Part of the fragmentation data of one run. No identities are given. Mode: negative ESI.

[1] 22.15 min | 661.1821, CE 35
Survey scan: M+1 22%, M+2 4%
453.1851	101
471.1188	860
495.2453	99
513.2078	231
567.3024	232
585.3471	328
601.3494	169
619.2603	109
629.3016	1000
643.2288	317

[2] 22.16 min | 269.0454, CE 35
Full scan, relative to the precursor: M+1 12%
149.0202	345
151.0541	93
167.0097	1000
181.1703	60
183.0226	64
201.1714	63
223.0593	302
225.0411	407
227.0086	71
251.2291	58

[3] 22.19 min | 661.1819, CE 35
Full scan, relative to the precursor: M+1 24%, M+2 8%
471.2107	867
495.1947	78
513.1412	228
549.2657	101
567.1713	134
585.1491	516
601.3087	158
619.0712	111
629.2435	1000
643.2175	359

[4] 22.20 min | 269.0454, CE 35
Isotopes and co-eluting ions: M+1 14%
148.9693	238
150.9512	84
166.9571	1000
181.0279	82
197.2522	50
201.1139	101
222.9772	357
225.1532	505
241.0547	39
251.1355	106

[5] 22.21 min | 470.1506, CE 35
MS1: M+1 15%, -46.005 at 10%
262.0926	22
288.2448	23
307.9005	62
309.3679	39
337.7550	34
341.1474	1000
349.9287	27
398.1102	38
410.0613	24
453.0334	27

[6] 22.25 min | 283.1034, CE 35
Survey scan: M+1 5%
102.9542	15
179.1893	35
211.1925	16
223.1005	15
237.1336	1000
239.0559	32
248.9824	73
255.1898	15
265.2310	60
268.1154	361

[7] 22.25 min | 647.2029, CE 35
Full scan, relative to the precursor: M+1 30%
245.2545	43
265.0727	232
283.3085	83
397.0937	203
415.2507	146
569.0256	56
572.9260	47
587.2090	1000
605.3039	981
615.1838	498

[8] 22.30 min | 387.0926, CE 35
123.0125	37
138.0195	76
153.0649	343
196.9977	147
225.0816	469
267.0205	154
297.1562	11
326.9426	18
341.2218	1000
369.1126	37

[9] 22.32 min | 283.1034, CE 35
103.0245	45
179.0155	19
182.9771	17
198.0597	26
210.8808	21
237.1418	1000
239.1345	70
249.0891	48
265.2703	56
268.1147	276

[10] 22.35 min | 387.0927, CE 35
123.0030	40
138.0777	65
153.0484	396
163.0771	43
197.1223	203
224.9930	557
257.7939	31
267.0632	201
327.3431	27
341.1536	1000

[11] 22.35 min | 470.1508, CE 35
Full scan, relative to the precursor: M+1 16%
179.0412	23
209.1722	12
288.0784	15
294.8828	20
341.0659	1000
380.0705	14
382.4276	14
424.2504	20
426.4084	17
452.2489	62

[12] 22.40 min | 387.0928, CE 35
123.0237	67
138.0757	41
153.0502	334
197.1335	164
225.0710	435
257.9604	59
267.0808	131
327.0940	24
341.1184	1000
369.2364	29

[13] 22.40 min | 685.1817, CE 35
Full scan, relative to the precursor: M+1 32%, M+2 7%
217.0164	18
241.1561	16
303.0125	126
321.1627	45
344.9229	82
521.1906	197
539.0012	51
581.2237	208
625.1047	143
667.2136	1000

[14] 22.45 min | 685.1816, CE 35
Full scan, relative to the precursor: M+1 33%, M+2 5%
217.1001	76
303.1086	82
321.0014	68
345.1416	63
521.2036	269
539.1869	166
581.1671	297
625.1721	165
666.5479	103
667.1760	1000

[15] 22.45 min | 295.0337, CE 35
88.9134	22
101.0226	35
112.9173	17
119.0511	25
128.0165	1000
133.0950	148
143.0794	13
248.8785	21
251.1377	162
277.0549	25

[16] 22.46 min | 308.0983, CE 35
128.0456	1000
186.8928	27
204.0247	14
217.9262	17
254.1174	25
261.9876	40
263.8862	83
272.2112	23
281.2528	62
290.0872	77

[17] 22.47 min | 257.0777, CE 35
127.9668	1000
151.9895	20
167.0676	102
173.0430	25
195.2106	25
196.1430	22
210.9643	46
213.1219	43
229.0937	47
239.0960	153

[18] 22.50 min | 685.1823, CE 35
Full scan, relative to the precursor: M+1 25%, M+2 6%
303.1059	34
321.0411	77
345.1339	58
362.9824	45
521.2233	331
538.9996	106
556.1494	34
581.2261	196
625.2596	200
667.1303	1000

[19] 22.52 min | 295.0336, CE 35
101.0015	31
113.0222	44
115.0010	54
118.9268	30
127.9640	1000
132.9841	171
174.9170	24
249.1181	22
251.1029	74
277.0842	27

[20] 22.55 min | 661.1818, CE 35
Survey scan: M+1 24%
411.1907	85
435.0222	87
471.1216	703
513.3327	103
567.2935	117
585.2354	424
601.1913	112
619.3478	137
629.2183	1000
643.4380	232

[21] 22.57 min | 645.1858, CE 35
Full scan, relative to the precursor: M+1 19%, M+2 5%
403.4531	29
435.0478	68
453.2849	229
495.3460	54
513.1567	302
567.2438	227
585.3310	1000
603.2490	52
613.3284	27
627.2811	27

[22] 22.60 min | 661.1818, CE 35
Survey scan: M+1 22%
411.2339	54
453.1936	42
471.2808	650
513.3043	156
567.1922	90
585.2466	313
601.3784	44
619.2969	76
629.3194	1000
643.1837	182

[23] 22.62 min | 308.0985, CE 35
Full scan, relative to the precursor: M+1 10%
127.9479	1000
143.1865	16
179.0742	39
217.9816	15
254.0094	25
262.0584	24
264.0121	43
272.0859	21
281.2881	28
290.1619	37

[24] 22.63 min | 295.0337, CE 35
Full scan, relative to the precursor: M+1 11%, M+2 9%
89.0292	24
115.0418	42
118.9823	39
128.0502	1000
132.9366	225
143.1310	21
161.0918	25
249.1585	20
251.2840	142
277.0101	78

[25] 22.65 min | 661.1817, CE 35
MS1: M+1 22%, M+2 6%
453.2888	57
471.2357	875
513.2169	303
567.3990	162
585.3249	525
601.3406	84
619.1450	100
628.7070	117
629.3112	1000
643.3599	341

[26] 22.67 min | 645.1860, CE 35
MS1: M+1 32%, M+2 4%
435.0726	48
453.3329	142
471.4552	60
513.1479	443
525.3261	38
567.3123	507
585.1733	1000
603.1548	113
613.4044	110
627.0094	53

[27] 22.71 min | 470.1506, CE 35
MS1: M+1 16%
160.8508	46
179.0715	23
281.0033	33
292.0862	32
338.1713	28
341.1752	1000
386.1733	26
423.9830	94
426.3203	47
452.0388	48

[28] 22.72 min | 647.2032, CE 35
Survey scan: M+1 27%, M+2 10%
245.0750	75
265.3167	170
397.1648	260
415.1728	204
513.4020	85
555.1882	89
573.1846	195
587.1780	1000
605.1808	717
615.0342	537

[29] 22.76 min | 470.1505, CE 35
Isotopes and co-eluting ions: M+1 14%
338.1164	30
341.1805	1000
350.4128	92
363.9799	68
379.8205	86
382.0538	35
384.0126	42
424.1519	183
425.9337	53
451.9397	105

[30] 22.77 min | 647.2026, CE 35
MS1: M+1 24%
379.2812	96
397.2323	148
415.2889	290
485.0916	66
529.4617	59
543.0323	61
573.1376	133
587.1614	530
605.1652	1000
615.2388	570

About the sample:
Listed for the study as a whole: Petroselinum crispum, blank sample
Mass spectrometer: LTQ-FT (Thermo Fisher Scientific)
This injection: treatment: greenhouse grown; cultivar: Paramount; tissue: shoot
Data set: LC-MS analysis of parsley
